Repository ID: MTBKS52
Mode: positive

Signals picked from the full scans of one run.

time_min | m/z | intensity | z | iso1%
4.74 | 112.958 | 1.5e1 | - | -
4.75 | 831.235 | 1.4e1 | - | -
4.76 | 186.956 | 5.1e1 | - | -
4.76 | 143.964 | 1.3e1 | - | -
4.77 | 169.978 | 1.6e1 | - | -
4.78 | 112.018 | 2.8e1 | - | -
4.78 | 115.965 | 2.0e1 | - | -
4.79 | 241.882 | 1.1e1 | - | -
4.79 | 117.934 | 9.1e0 | - | -
4.82 | 171.988 | 2.0e1 | - | -
4.82 | 323.989 | 1.0e1 | - | -
4.85 | 147.044 | 6.2e1 | - | -
4.85 | 463.123 | 1.2e1 | - | -
4.85 | 823.189 | 6.2e1 | - | -
4.85 | 332.080 | 3.4e1 | - | -
4.85 | 815.220 | 2.4e1 | - | -
4.85 | 577.171 | 1.7e1 | - | -
4.85 | 798.671 | 9.1e0 | - | -
4.86 | 763.179 | 1.9e1 | - | -
4.86 | 797.126 | 1.1e1 | - | -
4.87 | 805.235 | 2.5e1 | - | -
4.87 | 813.182 | 2.3e1 | - | -
4.87 | 1595.315 | 1.9e1 | 1 | 105
4.88 | 413.063 | 4.8e1 | - | -
4.89 | 649.075 | 2.6e1 | - | -
4.89 | 414.067 | 2.3e1 | - | -
4.89 | 112.958 | 1.7e1 | - | -
4.90 | 112.015 | 2.4e1 | - | -
4.90 | 347.069 | 3.3e1 | - | -
4.91 | 385.125 | 3.6e1 | - | -
4.91 | 171.997 | 1.7e1 | - | -
4.92 | 159.967 | 1.9e1 | - | -
4.93 | 126.963 | 9.1e0 | - | -
4.94 | 114.974 | 1.8e1 | - | -
4.95 | 186.957 | 5.4e1 | - | -
4.95 | 182.975 | 1.7e1 | - | -
4.96 | 182.196 | 2.8e1 | - | -
4.96 | 579.170 | 2.1e1 | - | -
4.97 | 114.970 | 1.9e1 | - | -
4.97 | 577.162 | 1.8e1 | - | -
4.98 | 595.158 | 1.5e1 | - | -
4.99 | 111.983 | 2.7e1 | - | -
4.99 | 241.892 | 1.5e1 | - | -
5.00 | 671.187 | 3.5e1 | - | -
5.00 | 139.993 | 1.3e1 | - | -
5.01 | 159.964 | 1.8e1 | - | -
5.01 | 258.895 | 1.0e1 | - | -
5.02 | 142.965 | 9.1e0 | - | -
5.04 | 171.992 | 2.3e1 | - | -
5.04 | 143.960 | 1.3e1 | - | -
5.05 | 609.182 | 4.2e1 | - | -
5.05 | 331.075 | 1.4e1 | - | -
5.06 | 111.518 | 1.0e1 | - | -
5.06 | 493.116 | 9.1e0 | - | -
5.07 | 158.007 | 1.3e1 | - | -
5.07 | 112.017 | 2.7e1 | - | -
5.08 | 509.131 | 2.8e1 | - | -
5.09 | 143.952 | 1.1e1 | - | -
5.11 | 241.882 | 1.9e1 | - | -
5.12 | 139.987 | 1.4e1 | - | -
5.14 | 186.957 | 5.8e1 | - | -
5.14 | 595.166 | 2.7e1 | - | -
5.15 | 801.228 | 6.1e1 | - | -
5.15 | 802.218 | 2.8e1 | - | -
5.15 | 393.191 | 9.6e0 | - | -
5.16 | 594.253 | 1.2e1 | - | -
5.17 | 639.164 | 1.5e1 | - | -
5.18 | 100.510 | 1.9e1 | - | -
5.23 | 112.961 | 1.8e1 | - | -
5.23 | 117.935 | 1.2e1 | - | -
5.24 | 105.033 | 2.5e1 | - | -
5.25 | 114.969 | 1.7e1 | - | -
5.26 | 186.958 | 5.5e1 | - | -
5.26 | 117.960 | 1.1e1 | - | -
5.27 | 891.186 | 2.4e1 | - | -
5.27 | 171.992 | 2.0e1 | - | -
5.29 | 633.078 | 3.0e1 | - | -
5.29 | 154.988 | 2.3e1 | - | -
5.30 | 592.050 | 5.2e1 | - | -
5.30 | 331.083 | 4.4e1 | - | -
5.32 | 236.939 | 9.1e0 | - | -
5.33 | 111.988 | 2.4e1 | - | -
5.33 | 139.993 | 1.1e1 | - | -
5.34 | 133.103 | 2.2e1 | - | -
5.35 | 191.144 | 4.4e1 | - | -
5.35 | 112.015 | 2.9e1 | - | -
5.37 | 303.878 | 9.1e0 | - | -
5.39 | 186.956 | 5.4e1 | - | -
5.39 | 111.984 | 3.1e1 | - | -
5.39 | 145.933 | 2.1e1 | - | -
5.39 | 114.971 | 1.9e1 | - | -
5.40 | 110.018 | 2.5e1 | - | -
5.42 | 156.971 | 1.6e1 | - | -
5.43 | 112.964 | 1.6e1 | - | -
5.43 | 111.519 | 1.0e1 | - | -
5.44 | 112.016 | 3.0e1 | - | -
5.44 | 169.978 | 2.1e1 | - | -
5.45 | 100.509 | 2.2e1 | - | -
5.47 | 659.188 | 2.0e1 | - | -
5.49 | 117.934 | 1.0e1 | - | -
5.50 | 833.239 | 2.6e1 | - | -
5.50 | 744.214 | 2.1e1 | - | -
5.50 | 145.931 | 1.7e1 | - | -
5.50 | 140.995 | 1.1e1 | - | -
5.52 | 515.149 | 5.7e1 | - | -
5.52 | 720.224 | 4.9e1 | - | -
5.52 | 745.202 | 3.2e1 | 1 | 25
5.52 | 154.996 | 2.6e1 | - | -
5.52 | 754.266 | 2.5e1 | - | -
5.52 | 139.989 | 1.6e1 | - | -
5.52 | 491.122 | 1.1e1 | - | -
5.55 | 111.986 | 1.9e1 | - | -
5.56 | 156.966 | 1.5e1 | - | -
5.58 | 117.931 | 9.1e0 | - | -
5.59 | 114.970 | 1.4e1 | - | -
5.61 | 149.953 | 1.5e1 | - | -
5.62 | 112.961 | 1.8e1 | - | -
5.62 | 401.164 | 1.0e1 | - | -
5.63 | 139.989 | 1.5e1 | - | -
5.64 | 719.218 | 5.2e1 | - | -
5.67 | 171.995 | 1.8e1 | - | -
5.67 | 141.003 | 1.2e1 | - | -
5.68 | 159.966 | 1.8e1 | - | -
5.68 | 114.972 | 1.3e1 | - | -
5.68 | 111.519 | 1.1e1 | - | -
5.69 | 241.887 | 2.0e1 | - | -
5.71 | 169.978 | 2.2e1 | - | -
5.71 | 112.962 | 2.1e1 | - | -
5.71 | 100.510 | 1.9e1 | - | -
5.72 | 788.126 | 1.0e1 | - | -
5.73 | 303.890 | 1.2e1 | - | -
5.74 | 117.935 | 1.1e1 | - | -
5.76 | 182.968 | 2.7e1 | - | -
5.76 | 184.978 | 1.5e1 | - | -
5.79 | 169.973 | 2.3e1 | - | -
5.79 | 171.992 | 2.2e1 | - | -
5.80 | 112.015 | 3.4e1 | - | -
5.80 | 112.956 | 2.1e1 | - | -
5.81 | 149.949 | 1.1e1 | - | -
5.81 | 111.521 | 9.1e0 | - | -
5.82 | 169.979 | 2.2e1 | - | -
5.82 | 154.991 | 1.8e1 | - | -
5.83 | 557.161 | 5.5e1 | - | -
5.83 | 156.970 | 1.8e1 | - | -
5.83 | 139.992 | 1.6e1 | - | -
5.83 | 145.927 | 1.6e1 | - | -
5.84 | 171.988 | 1.6e1 | - | -
5.89 | 112.958 | 2.3e1 | - | -
5.89 | 776.203 | 2.2e1 | - | -
5.89 | 121.027 | 1.3e1 | - | -
5.90 | 110.018 | 2.7e1 | - | -
5.90 | 117.936 | 1.1e1 | - | -
5.90 | 165.980 | 1.1e1 | - | -
5.92 | 154.995 | 2.4e1 | - | -
5.95 | 111.985 | 3.4e1 | - | -
5.95 | 139.986 | 2.5e1 | - | -
5.95 | 143.961 | 1.5e1 | - | -
5.98 | 151.948 | 1.0e1 | - | -
6.00 | 171.995 | 2.0e1 | - | -
6.00 | 117.936 | 1.9e1 | - | -
6.01 | 154.989 | 2.1e1 | - | -
6.03 | 258.883 | 1.4e1 | - | -
6.03 | 100.012 | 9.1e0 | - | -
6.04 | 115.963 | 1.7e1 | - | -
6.04 | 158.003 | 1.3e1 | - | -
6.05 | 699.190 | 5.1e1 | - | -
6.05 | 169.975 | 2.3e1 | - | -
6.05 | 139.993 | 1.9e1 | - | -
6.06 | 126.959 | 9.1e0 | - | -
6.07 | 141.957 | 5.8e1 | - | -
6.08 | 303.881 | 1.2e1 | - | -
6.09 | 100.506 | 1.6e1 | - | -
6.09 | 112.961 | 1.2e1 | - | -
6.10 | 154.992 | 2.2e1 | - | -
6.11 | 143.957 | 2.2e1 | - | -
6.11 | 159.965 | 1.7e1 | - | -
6.11 | 114.969 | 1.8e1 | - | -
6.14 | 169.978 | 2.3e1 | - | -
6.14 | 145.929 | 2.1e1 | - | -
6.14 | 690.205 | 1.2e1 | - | -
6.17 | 115.965 | 2.5e1 | - | -
6.17 | 117.954 | 1.9e1 | - | -
6.18 | 139.981 | 1.8e1 | - | -
6.18 | 112.957 | 1.7e1 | - | -
6.20 | 154.992 | 2.5e1 | - | -
6.21 | 111.980 | 3.1e1 | - | -
6.21 | 149.955 | 1.9e1 | - | -
6.23 | 111.517 | 1.0e1 | - | -
6.24 | 159.961 | 1.8e1 | - | -
6.25 | 100.510 | 2.1e1 | - | -
6.27 | 169.978 | 1.7e1 | - | -
6.27 | 690.228 | 9.1e0 | - | -
6.28 | 145.932 | 2.3e1 | - | -
6.28 | 156.971 | 1.9e1 | - | -
6.29 | 689.209 | 2.1e1 | - | -
6.32 | 399.195 | 1.2e1 | - | -
6.33 | 154.992 | 2.5e1 | - | -
6.34 | 111.985 | 3.2e1 | - | -
6.34 | 171.994 | 2.5e1 | - | -
6.35 | 149.953 | 1.5e1 | - | -
6.36 | 159.967 | 1.7e1 | - | -
6.36 | 258.893 | 1.4e1 | - | -
6.37 | 112.015 | 4.6e1 | - | -
6.38 | 139.986 | 2.1e1 | - | -
6.38 | 126.962 | 1.2e1 | - | -
6.39 | 797.258 | 2.6e1 | - | -
6.39 | 100.506 | 2.4e1 | - | -
6.39 | 158.000 | 1.6e1 | - | -
6.39 | 556.146 | 1.3e1 | - | -
6.40 | 873.170 | 3.4e1 | - | -
6.40 | 874.185 | 2.1e1 | - | -
6.41 | 177.057 | 1.6e1 | - | -
6.42 | 801.214 | 4.7e1 | 1 | 35
6.46 | 113.017 | 9.2e0 | - | -
6.47 | 139.983 | 1.8e1 | - | -
6.48 | 419.099 | 2.3e1 | - | -
6.48 | 112.956 | 1.7e1 | - | -
6.48 | 143.961 | 1.6e1 | - | -
6.48 | 149.951 | 1.4e1 | - | -
6.49 | 140.993 | 1.5e1 | - | -
6.50 | 169.979 | 2.5e1 | - | -
6.51 | 111.982 | 3.0e1 | - | -
6.52 | 159.965 | 1.9e1 | - | -
6.53 | 158.003 | 1.4e1 | - | -
6.54 | 149.950 | 1.5e1 | - | -
6.55 | 149.957 | 1.3e1 | - | -
6.56 | 126.957 | 1.2e1 | - | -
6.58 | 154.989 | 2.5e1 | - | -
6.58 | 139.988 | 2.4e1 | - | -
6.59 | 115.965 | 2.9e1 | - | -
6.59 | 156.968 | 1.9e1 | - | -
6.60 | 143.957 | 1.7e1 | - | -
6.60 | 117.936 | 1.3e1 | - | -
6.60 | 157.999 | 1.3e1 | - | -
6.61 | 171.990 | 2.4e1 | - | -
6.61 | 100.510 | 2.3e1 | - | -
6.61 | 114.973 | 2.1e1 | - | -
6.61 | 258.887 | 1.7e1 | - | -
6.66 | 141.958 | 5.4e1 | - | -
6.66 | 158.004 | 1.5e1 | - | -
6.68 | 117.960 | 1.2e1 | - | -
6.69 | 100.506 | 2.1e1 | - | -
6.69 | 142.966 | 1.3e1 | - | -
6.69 | 140.996 | 1.2e1 | - | -
6.69 | 100.011 | 9.1e0 | - | -
6.72 | 111.517 | 1.7e1 | - | -
6.75 | 182.970 | 2.2e1 | - | -
6.76 | 171.996 | 2.7e1 | - | -
6.77 | 139.986 | 2.4e1 | - | -
6.77 | 112.516 | 1.0e1 | - | -
6.78 | 115.964 | 2.5e1 | - | -
6.79 | 117.932 | 1.6e1 | - | -
6.79 | 111.521 | 1.2e1 | - | -
6.80 | 100.510 | 2.4e1 | - | -
6.82 | 112.958 | 2.1e1 | - | -
6.82 | 143.956 | 1.9e1 | - | -
6.84 | 182.977 | 1.9e1 | - | -
6.84 | 158.003 | 1.5e1 | - | -
6.85 | 145.928 | 1.6e1 | - | -
6.86 | 115.962 | 2.4e1 | - | -
6.86 | 159.968 | 2.1e1 | - | -
6.87 | 139.983 | 2.5e1 | - | -
6.89 | 117.936 | 1.5e1 | - | -
6.90 | 140.992 | 9.5e0 | - | -
6.92 | 184.985 | 1.6e1 | - | -
6.93 | 114.973 | 1.7e1 | - | -
6.93 | 113.013 | 9.1e0 | - | -
6.94 | 171.989 | 1.9e1 | - | -
6.95 | 114.073 | 9.1e0 | - | -
6.96 | 241.882 | 2.4e1 | - | -
6.97 | 111.983 | 3.8e1 | - | -
6.98 | 159.966 | 2.4e1 | - | -
6.98 | 114.969 | 1.9e1 | - | -
6.98 | 149.954 | 1.3e1 | - | -
6.98 | 112.959 | 2.3e1 | - | -
7.00 | 236.941 | 1.0e1 | - | -
7.00 | 138.979 | 9.5e0 | - | -
7.02 | 139.988 | 2.5e1 | - | -
7.02 | 303.880 | 1.5e1 | - | -
7.02 | 140.995 | 1.0e1 | - | -
7.04 | 115.965 | 3.0e1 | - | -
7.04 | 169.975 | 2.3e1 | - | -
7.05 | 100.510 | 2.8e1 | - | -
7.07 | 112.015 | 4.8e1 | - | -
7.07 | 241.887 | 2.5e1 | - | -
7.09 | 171.990 | 1.9e1 | - | -
7.11 | 110.017 | 3.1e1 | - | -
7.11 | 176.966 | 9.1e0 | - | -
7.12 | 117.963 | 1.4e1 | - | -
7.12 | 114.975 | 1.2e1 | - | -
7.12 | 126.957 | 1.0e1 | - | -
7.13 | 169.981 | 2.5e1 | - | -
7.13 | 258.887 | 1.9e1 | - | -
7.15 | 266.060 | 3.9e1 | - | -
7.15 | 111.984 | 3.6e1 | - | -
7.15 | 387.147 | 1.7e1 | - | -
7.15 | 235.169 | 1.4e1 | - | -
7.15 | 383.153 | 4.3e1 | - | -
7.15 | 385.147 | 2.9e1 | - | -
7.15 | 159.116 | 1.7e1 | - | -
7.16 | 241.879 | 2.1e1 | - | -
7.16 | 149.129 | 1.5e1 | - | -
7.16 | 257.193 | 1.2e1 | - | -
7.16 | 137.984 | 9.6e0 | - | -
7.18 | 171.994 | 2.4e1 | - | -
7.18 | 140.993 | 1.6e1 | - | -
7.19 | 139.988 | 2.5e1 | - | -
7.20 | 159.965 | 1.9e1 | - | -
7.20 | 111.522 | 1.5e1 | - | -
7.22 | 126.961 | 1.4e1 | - | -
7.24 | 154.990 | 2.7e1 | - | -
7.24 | 114.969 | 1.9e1 | - | -
7.25 | 112.519 | 1.1e1 | - | -
7.26 | 113.015 | 1.0e1 | - | -
7.26 | 145.934 | 1.9e1 | - | -
7.28 | 117.960 | 1.3e1 | - | -
7.31 | 158.000 | 1.2e1 | - | -
7.31 | 112.016 | 4.6e1 | - | -
7.31 | 169.981 | 2.9e1 | - | -
7.31 | 114.073 | 9.1e0 | - | -
7.33 | 154.987 | 3.0e1 | - | -
7.33 | 145.923 | 1.2e1 | - | -
7.36 | 159.963 | 1.9e1 | - | -
7.37 | 139.989 | 2.3e1 | - | -
7.37 | 171.998 | 2.2e1 | - | -
7.37 | 156.966 | 1.8e1 | - | -
7.39 | 100.011 | 1.1e1 | - | -
7.40 | 114.966 | 1.4e1 | - | -
7.40 | 117.937 | 9.1e0 | - | -
7.41 | 112.959 | 2.1e1 | - | -
7.42 | 156.972 | 2.6e1 | - | -
7.42 | 258.883 | 2.2e1 | - | -
7.42 | 171.989 | 2.8e1 | - | -
7.42 | 149.954 | 1.1e1 | - | -
7.43 | 112.016 | 5.9e1 | - | -
7.44 | 112.516 | 1.3e1 | - | -
7.45 | 159.966 | 2.1e1 | - | -
7.45 | 153.982 | 1.4e1 | - | -
7.47 | 303.887 | 2.0e1 | - | -
7.48 | 145.933 | 2.1e1 | - | -
7.48 | 143.959 | 2.0e1 | - | -
7.48 | 117.959 | 1.2e1 | - | -
7.49 | 236.945 | 1.1e1 | - | -
7.50 | 113.012 | 1.0e1 | - | -
7.51 | 111.982 | 3.4e1 | - | -
7.52 | 169.981 | 2.4e1 | - | -
7.53 | 147.119 | 2.4e1 | - | -
7.55 | 143.963 | 1.8e1 | - | -
7.55 | 140.993 | 1.4e1 | - | -
7.57 | 385.168 | 4.6e1 | - | -
7.57 | 149.130 | 3.5e1 | - | -
7.57 | 114.968 | 1.2e1 | - | -
7.58 | 266.060 | 5.8e1 | - | -
7.58 | 241.881 | 1.6e1 | - | -
7.59 | 149.948 | 1.0e1 | - | -
7.59 | 145.931 | 1.7e1 | - | -
7.60 | 177.127 | 1.9e1 | - | -
7.63 | 143.959 | 2.2e1 | - | -
7.63 | 114.970 | 1.6e1 | - | -
7.63 | 159.970 | 1.6e1 | - | -
7.65 | 599.323 | 1.1e1 | - | -
7.66 | 184.979 | 1.8e1 | - | -
7.67 | 162.138 | 2.7e1 | - | -
7.67 | 121.101 | 1.0e1 | - | -
7.68 | 133.099 | 1.4e1 | - | -
7.68 | 105.070 | 1.2e1 | - | -
7.68 | 113.015 | 1.2e1 | - | -
7.68 | 149.954 | 1.1e1 | - | -
7.69 | 271.085 | 5.6e1 | - | -
7.69 | 237.146 | 3.2e1 | - | -
7.69 | 277.090 | 1.3e1 | - | -
7.70 | 169.973 | 1.7e1 | - | -
7.71 | 119.085 | 1.9e1 | - | -
7.74 | 157.999 | 1.2e1 | - | -
7.75 | 199.985 | 9.1e0 | - | -
7.75 | 143.959 | 1.9e1 | - | -
7.75 | 112.520 | 1.0e1 | - | -
7.76 | 145.934 | 1.8e1 | - | -
7.76 | 114.972 | 1.4e1 | - | -
7.76 | 303.881 | 1.0e1 | - | -
7.77 | 111.519 | 1.9e1 | - | -
7.82 | 169.974 | 2.4e1 | - | -
7.82 | 111.525 | 1.1e1 | - | -
7.82 | 117.932 | 1.1e1 | - | -
7.83 | 115.966 | 2.5e1 | - | -
7.83 | 149.954 | 1.4e1 | - | -
7.84 | 111.983 | 4.3e1 | - | -
7.84 | 137.988 | 1.1e1 | - | -
7.85 | 110.018 | 3.3e1 | - | -
7.86 | 139.987 | 2.5e1 | - | -
7.86 | 131.970 | 1.2e1 | - | -
7.86 | 169.978 | 2.9e1 | - | -
7.86 | 113.012 | 1.2e1 | - | -
7.86 | 112.522 | 1.0e1 | - | -
7.88 | 100.508 | 2.9e1 | - | -
7.90 | 143.960 | 2.2e1 | - | -
7.91 | 100.013 | 9.1e0 | - | -
7.92 | 171.994 | 1.9e1 | - | -
7.92 | 550.314 | 2.9e1 | - | -
7.92 | 112.957 | 2.2e1 | - | -
